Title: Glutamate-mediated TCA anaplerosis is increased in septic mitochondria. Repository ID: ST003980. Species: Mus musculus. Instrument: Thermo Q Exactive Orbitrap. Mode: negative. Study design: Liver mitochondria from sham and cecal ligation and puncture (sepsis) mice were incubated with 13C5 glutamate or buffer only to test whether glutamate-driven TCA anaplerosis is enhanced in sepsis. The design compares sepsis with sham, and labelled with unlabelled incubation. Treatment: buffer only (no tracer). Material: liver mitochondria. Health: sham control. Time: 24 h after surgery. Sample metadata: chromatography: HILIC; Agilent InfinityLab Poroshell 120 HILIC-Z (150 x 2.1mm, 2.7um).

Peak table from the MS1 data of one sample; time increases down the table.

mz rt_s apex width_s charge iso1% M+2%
202.988 524 2.3e5 5 - - -
251.066 525 4.6e5 5 - - -
154.929 525 1.2e6 8 - - -
124.992 525 9.9e5 4 - - -
156.926 525 3.8e5 8 - - -
146.046 525 3.7e5 4 - - -
113.025 525 2.0e5 7 - - -
134.944 526 2.8e5 5 - - -
233.079 527 9.2e5 4 1 8 -
132.947 527 7.5e5 5 - - -
185.023 527 3.8e5 5 - - -
176.057 527 3.0e5 4 - - -
242.079 527 2.9e5 5 - - -
192.959 527 2.3e5 5 - - -
201.803 527 2.0e5 2 - - -
197.809 527 2.0e6 3 - - -
134.895 527 1.7e6 4 - - -
195.812 527 1.5e6 3 - - -
199.806 527 9.3e5 3 - - -
72.943 527 8.5e5 4 - - -
70.946 527 7.2e5 4 - - -
136.892 527 5.0e5 4 - - -
200.099 527 4.5e5 3 - - -
202.096 527 2.9e5 3 - - -
162.840 527 2.1e5 2 - - -
74.940 527 2.1e5 4 - - -
160.842 527 2.0e5 2 - - -
374.087 528 1.5e6 4 1 13 33
119.035 528 1.4e6 12 1 5 -
92.928 528 1.1e6 4 - - -
94.925 528 7.0e5 4 - - -
272.156 528 5.3e5 5 1 13 54
298.144 528 4.7e5 7 1 12 29
99.009 528 3.2e5 5 - - -
330.134 528 2.8e5 6 1 13 31
176.982 528 2.4e5 5 - - -
290.100 528 2.2e5 7 - - -
187.073 528 6.7e5 8 1 8 -
118.970 528 3.4e5 7 - - -
265.113 528 3.0e5 5 - - -
103.040 529 4.3e6 2 - - -
377.087 529 2.3e6 7 1 13 32
116.973 529 9.8e5 7 - - -
436.088 529 3.2e5 8 1 15 -
396.070 530 2.0e5 5 - - -
146.983 530 6.7e5 5 - - -
278.116 531 3.6e5 8 - - -
420.114 531 3.4e5 5 1 15 -
194.096 531 1.9e5 25 - - -
227.141 531 3.0e6 20 1 12 -
171.028 531 2.1e6 9 1 6 -
208.984 531 1.3e6 6 - - -
201.039 531 1.2e6 6 1 8 -
215.055 531 1.1e6 8 - - -
243.100 531 5.5e5 21 - - -
253.032 531 2.7e5 8 - - -
247.015 531 2.5e5 7 - - -
187.002 531 2.0e5 7 - - -
290.987 531 2.0e5 6 - - -
431.143 532 3.2e5 7 - - -
229.013 532 3.7e6 9 1 6 -
178.973 533 2.0e6 30 1 2 -
280.169 533 8.0e5 24 1 15 -
116.036 533 4.1e5 23 - - -
289.034 534 1.6e6 9 1 9 -
311.016 534 3.9e5 8 - - -
259.040 534 2.6e5 7 - - -
251.095 534 2.4e5 7 - - -
221.084 535 7.5e5 8 - - -
138.077 535 2.9e5 8 - - -
323.043 535 2.3e5 9 - - -
203.083 535 4.7e6 11 1 12 -
138.075 535 9.9e5 8 1 6 -
223.000 535 8.3e5 38 - - -
137.068 535 2.3e5 7 - - -
225.065 535 1.9e5 9 - - -
309.144 536 2.9e5 22 - - -
151.063 536 2.5e5 9 - - -
245.115 537 1.1e6 9 - - -
285.087 537 8.5e5 9 - - -
116.051 537 3.5e5 10 - - -
200.955 537 2.3e5 22 - - -
128.036 537 4.6e6 9 1 5 -
282.959 537 5.1e5 29 - - -
260.977 538 4.8e5 31 - - -
210.039 539 4.8e5 8 - - -
151.063 541 2.7e5 9 - - -
261.030 542 2.0e5 14 - - -
217.004 544 3.8e6 16 - - -
99.009 544 4.3e5 44 - - -
217.004 545 4.3e6 28 - - -
259.023 545 3.5e6 12 1 6 -
368.095 545 1.2e6 9 1 12 -
220.120 545 7.9e5 7 1 8 -
498.168 545 3.6e5 16 2 37 -
384.069 545 2.6e5 6 - - -
187.042 545 2.4e5 36 - - -
345.277 545 2.2e5 61 - - -
450.099 545 2.0e5 8 - - -
322.115 546 1.3e6 9 1 14 -
341.027 546 4.6e5 12 - - -
202.030 546 2.2e5 42 - - -
119.035 547 8.7e5 6 - - -
203.024 548 4.5e5 130 - - -
201.026 550 3.2e6 29 - - -
274.993 550 2.1e5 11 - - -
287.995 550 2.1e5 66 - - -
302.056 550 2.0e5 11 - - -
253.010 550 7.1e5 11 1 6 -
151.063 552 2.3e5 8 - - -
271.038 552 6.8e5 11 1 9 -
299.007 552 5.9e5 37 1 10 -
202.027 552 4.1e5 46 - - -
249.056 554 1.3e6 11 1 9 6
171.078 554 2.5e5 11 - - -
387.028 555 3.9e5 30 - - -
266.124 555 2.5e5 14 - - -
381.011 555 2.1e5 35 - - -
325.018 555 1.9e5 35 - - -
401.132 556 2.3e6 128 - - -
305.024 556 1.1e6 32 - - -
483.135 556 8.4e5 38 - - -
227.105 556 2.0e5 8 - - -
421.077 557 9.4e5 9 1 14 -
283.030 557 5.9e5 38 1 12 14
259.131 557 2.8e5 8 - - -
265.120 557 1.7e6 16 - - -
156.991 558 3.1e5 43 - - -
96.970 558 4.6e6 6 - - -
201.026 558 3.2e6 30 - - -
223.021 558 1.9e6 39 1 7 -
218.007 558 2.9e5 42 - - -
183.028 558 2.9e5 36 - - -
151.063 558 2.4e5 5 - - -
155.002 559 5.1e5 43 - - -
402.135 560 3.7e5 44 - - -
261.030 560 3.2e5 27 - - -
349.050 560 3.0e5 28 - - -
279.136 560 2.1e5 19 - - -
210.045 561 6.9e5 11 - - -
267.047 561 6.5e5 32 - - -
151.063 561 2.5e5 10 - - -
185.044 562 4.5e6 37 - - -
229.070 562 1.5e6 28 - - -
248.097 562 1.9e5 14 - - -
300.050 562 1.2e6 13 - - -
78.959 564 3.1e6 7 - - -
300.041 564 9.0e5 30 1 9 -
160.999 564 4.7e5 32 - - -
235.110 564 3.6e5 12 1 17 -
186.047 564 3.0e5 31 - - -
127.015 564 2.5e6 70 1 4 -
75.009 564 2.4e6 208 - - -
159.103 564 2.3e6 135 - - -
105.038 564 1.7e6 200 - - -
119.035 564 1.1e6 20 - - -
110.976 564 8.4e5 64 - - -
169.018 564 7.9e5 28 - - -
157.012 564 4.3e5 41 - - -
126.031 564 3.0e5 345 - - -
226.146 564 2.8e5 187 - - -
136.992 564 2.5e5 30 - - -
213.039 564 2.2e5 39 - - -
410.063 566 1.6e6 17 1 15 -
350.041 566 1.1e6 17 - - -
426.037 566 4.4e5 18 - - -
679.107 566 3.7e5 14 - - -
448.019 566 2.2e5 17 - - -
122.025 567 1.8e6 82 - - -
136.041 567 6.6e5 509 - - -
670.176 569 4.2e5 19 - - -
335.137 571 4.4e5 9 1 16 -
306.065 571 3.1e5 10 - - -
306.068 572 1.1e6 9 - - -
306.085 572 5.4e5 16 - - -
404.055 572 2.5e5 13 - - -
360.125 572 1.6e6 13 1 18 5
119.035 572 8.4e5 6 - - -
254.079 572 7.3e5 13 1 9 -
388.068 572 3.1e5 13 - - -
208.984 572 2.3e5 20 - - -
329.057 572 2.2e5 15 - - -
272.090 573 4.8e6 13 1 10 -
613.162 573 2.3e6 6 1 23 7
344.033 573 5.2e5 16 1 11 -
228.100 573 3.5e5 13 - - -
769.116 573 2.3e5 6 - - -
541.309 573 2.3e5 17 1 37 -
635.144 573 2.4e6 8 1 20 8
288.067 573 9.6e5 12 1 12 -
307.076 573 9.4e5 13 - - -
657.125 573 6.0e5 13 - - -
747.134 573 2.7e5 6 1 25 -
76.521 573 2.5e5 13 - - -
942.221 573 2.3e5 5 1 37 -
648.194 573 1.9e5 13 - - -
440.053 574 2.4e6 9 1 12 5
418.071 574 9.9e5 7 1 14 -
404.046 574 4.0e5 15 - - -
210.089 574 3.5e5 14 - - -
304.062 574 2.7e5 15 - - -
462.035 575 8.7e5 11 1 14 -
354.062 575 2.8e5 13 - - -
80.964 575 2.2e5 15 - - -
222.979 576 6.1e5 10 - - -
212.934 576 5.2e5 12 - - -
273.147 576 2.3e5 8 - - -
244.961 576 2.9e6 13 - - -
260.105 576 3.9e5 12 1 23 -
215.033 576 2.5e5 13 - - -
378.936 577 3.2e5 12 - - -
453.103 578 9.8e5 16 1 17 -
229.013 579 6.7e5 16 - - -
326.964 579 4.6e5 13 - - -
318.078 579 4.3e5 9 - - -
188.963 579 2.2e5 14 - - -
274.980 579 1.9e5 21 - - -
192.989 579 4.2e6 14 1 3 -
237.015 579 2.1e6 20 1 6 3
78.961 579 1.9e5 9 - - -
119.035 580 9.0e5 13 - - -
230.945 580 4.3e5 19 - - -
319.019 580 3.9e5 21 - - -
274.992 580 9.2e5 19 1 9 -
296.974 580 8.9e5 15 1 6 -
244.095 580 4.1e5 7 - - -
615.276 580 2.4e5 8 - - -
294.185 580 2.1e5 19 - - -
168.944 581 4.5e5 17 - - -
166.018 581 3.0e5 9 - - -
378.978 582 2.0e5 13 - - -
304.035 583 1.9e5 8 - - -
310.103 583 6.4e5 8 - - -
288.121 584 2.7e6 9 1 10 -
185.044 585 3.5e6 4 - - -
121.033 586 2.0e5 134 - - -
214.971 587 5.0e5 12 - - -
96.977 587 2.4e5 16 - - -
423.114 589 4.2e5 84 1 16 -
185.044 590 3.7e6 5 - - -
183.064 592 8.3e5 13 - - -
303.045 592 1.9e5 12 - - -
217.004 593 2.5e6 10 - - -
139.038 593 2.4e6 12 1 5 -
279.085 593 2.4e5 18 - - -
94.981 593 1.4e6 13 - - -
108.997 593 5.5e5 13 - - -
137.059 593 4.4e5 10 - - -
215.025 593 3.3e5 12 - - -
221.042 593 2.9e5 12 - - -
199.047 594 2.8e5 12 - - -
158.119 595 1.1e6 12 - - -
142.013 595 5.0e5 5 - - -
195.964 595 2.3e5 14 - - -
119.035 595 9.1e5 8 - - -
185.044 598 3.7e6 8 - - -
164.003 598 8.1e5 12 - - -
273.147 598 6.2e5 9 1 15 -
133.992 598 2.4e5 12 - - -
304.131 599 3.0e5 9 1 20 -
201.026 600 2.3e6 12 - - -
212.076 600 2.1e6 2 - - -
127.015 602 1.7e6 4 - - -
185.044 602 3.8e6 4 - - -
217.004 602 2.5e6 2 - - -
188.018 602 1.8e6 10 - - -
229.013 602 1.7e6 6 - - -
143.992 602 1.7e6 11 - - -
274.121 602 6.9e5 14 - - -
146.966 603 1.3e6 7 - - -
404.106 603 7.7e5 15 1 15 -
322.046 604 7.7e5 16 1 10 -
119.947 604 2.3e5 15 - - -
217.004 605 2.4e6 4 - - -
201.026 605 2.3e6 6 - - -
214.182 605 2.2e6 55 - - -
211.002 606 3.1e5 13 - - -
311.016 606 3.8e5 14 - - -
679.307 606 2.8e5 10 1 31 -
229.013 607 2.7e6 6 1 6 2
130.051 607 4.0e5 22 - - -
185.044 607 4.2e6 5 - - -
214.182 608 2.6e6 3 - - -
127.015 608 1.8e6 6 - - -
229.070 608 1.5e6 30 - - -
217.004 609 2.4e6 2 - - -
185.044 609 4.9e6 2 - - -
119.035 609 8.3e5 8 1 5 -
245.115 609 3.0e5 13 - - -
103.039 609 2.1e5 12 - - -
212.076 610 2.3e6 10 - - -
217.004 610 2.5e6 52 - - -
119.035 613 8.1e5 5 - - -
231.099 614 3.2e5 12 - - -
214.182 615 3.1e6 7 - - -
306.147 615 4.3e5 9 - - -
73.569 615 3.5e5 8 - - -
253.082 615 2.7e5 9 - - -
213.089 615 2.0e5 10 - - -
73.569 616 6.0e5 13 - - -
1004.211 617 2.1e5 20 - - -
1016.132 617 2.0e5 8 - - -
698.079 617 1.9e5 16 - - -
744.105 617 9.1e5 19 1 26 8
833.158 617 3.9e5 8 2 59 -
993.649 618 1.5e6 6 2 70 -
73.570 618 8.5e5 6 - - -
601.080 618 8.2e5 8 2 38 -
1004.640 618 7.3e5 8 2 80 -
1015.630 618 3.3e5 7 1 31 -
562.038 618 2.0e5 15 - - -
684.085 619 2.7e5 17 1 25 -
127.015 619 1.9e6 23 - - -
87.009 619 1.4e6 23 1 4 -
119.035 619 8.8e5 5 - - -
213.039 619 3.6e5 41 - - -
169.012 619 2.7e5 36 - - -
259.023 622 2.2e5 25 - - -
300.103 622 2.0e5 9 - - -
263.072 624 4.5e5 14 1 10 -
314.173 624 2.4e5 12 1 19 -
296.185 626 3.0e5 46 - - -
115.040 627 8.4e5 38 1 6 -
393.156 627 4.4e5 8 1 18 31
417.201 627 2.5e5 8 - - -
293.152 627 1.5e6 18 - - -
357.179 627 7.4e5 8 1 17 -
212.076 629 2.6e6 17 - - -
201.026 629 2.5e6 26 - - -
442.269 629 3.2e5 11 1 25 -
122.061 629 2.8e5 234 - - -
294.155 629 2.7e5 16 - - -
223.021 630 2.3e6 124 - - -
305.024 631 1.3e6 113 1 9 -
201.089 631 5.1e5 10 - - -
766.337 631 2.0e5 10 1 35 -
277.124 632 3.2e6 9 1 12 5
313.101 632 7.4e5 9 1 12 31
445.158 633 5.2e5 73 - - -
215.055 633 2.4e5 59 - - -
345.017 633 2.0e5 109 - - -
214.182 633 4.3e6 38 - - -
320.093 633 3.8e5 13 1 16 -
127.015 634 1.8e6 108 - - -
349.050 634 3.8e5 36 1 17 -
119.035 635 9.0e5 16 - - -
116.973 635 5.7e5 56 - - -
160.999 635 4.3e5 49 - - -
183.028 635 3.6e5 130 - - -
343.131 635 3.2e5 16 1 21 -
118.970 635 1.9e5 50 - - -
387.028 636 4.2e5 77 1 14 -
187.109 636 3.4e5 145 - - -
295.095 636 2.1e5 13 - - -
174.020 636 2.5e5 133 - - -
168.067 636 2.5e5 62 - - -
311.108 639 2.6e5 16 - - -
290.116 639 2.3e5 16 1 24 -
119.035 640 6.6e5 5 - - -
141.015 640 2.0e5 23 - - -
227.055 642 2.5e5 43 - - -
201.039 643 3.7e5 72 - - -
143.022 644 2.2e5 162 - - -
229.070 645 3.1e6 40 1 8 1
104.044 645 1.6e6 43 1 15 -
245.115 645 1.4e6 15 - - -
267.047 646 1.0e6 37 - - -
405.216 646 5.0e5 13 1 22 -
311.074 646 2.7e5 30 - - -
126.905 647 1.4e6 23 - - -
277.087 650 5.0e5 15 1 14 -
272.126 650 3.0e5 9 - - -
238.040 651 1.8e6 13 1 7 5
229.157 652 2.0e6 15 - - -
159.103 653 1.9e6 132 - - -
122.025 653 1.8e6 114 1 7 -
119.035 653 6.9e5 6 - - -
150.056 653 3.7e5 289 - - -
145.051 654 1.9e5 120 - - -
293.152 656 3.9e6 14 1 17 -
78.959 656 1.0e6 34 - - -
345.012 656 3.4e6 11 1 10 2
375.155 656 3.6e5 12 1 18 -
96.970 657 1.1e6 37 - - -
302.006 657 2.7e5 12 - - -
280.024 657 2.4e5 9 - - -
427.015 657 9.8e5 11 1 11 -
119.035 657 6.8e5 3 - - -
324.027 657 3.0e5 11 - - -
691.029 657 2.5e5 10 1 21 -
665.146 657 2.2e5 15 1 28 -
380.988 657 2.2e5 9 - - -
164.036 657 2.0e5 210 - - -
405.033 658 1.9e6 11 1 11 -
647.066 658 9.0e5 9 1 20 7
506.229 658 2.7e5 15 1 29 -
669.047 658 5.5e5 9 1 20 -
449.060 658 2.6e5 10 - - -
246.056 660 3.4e5 12 1 14 -
126.905 661 2.3e6 13 - - -
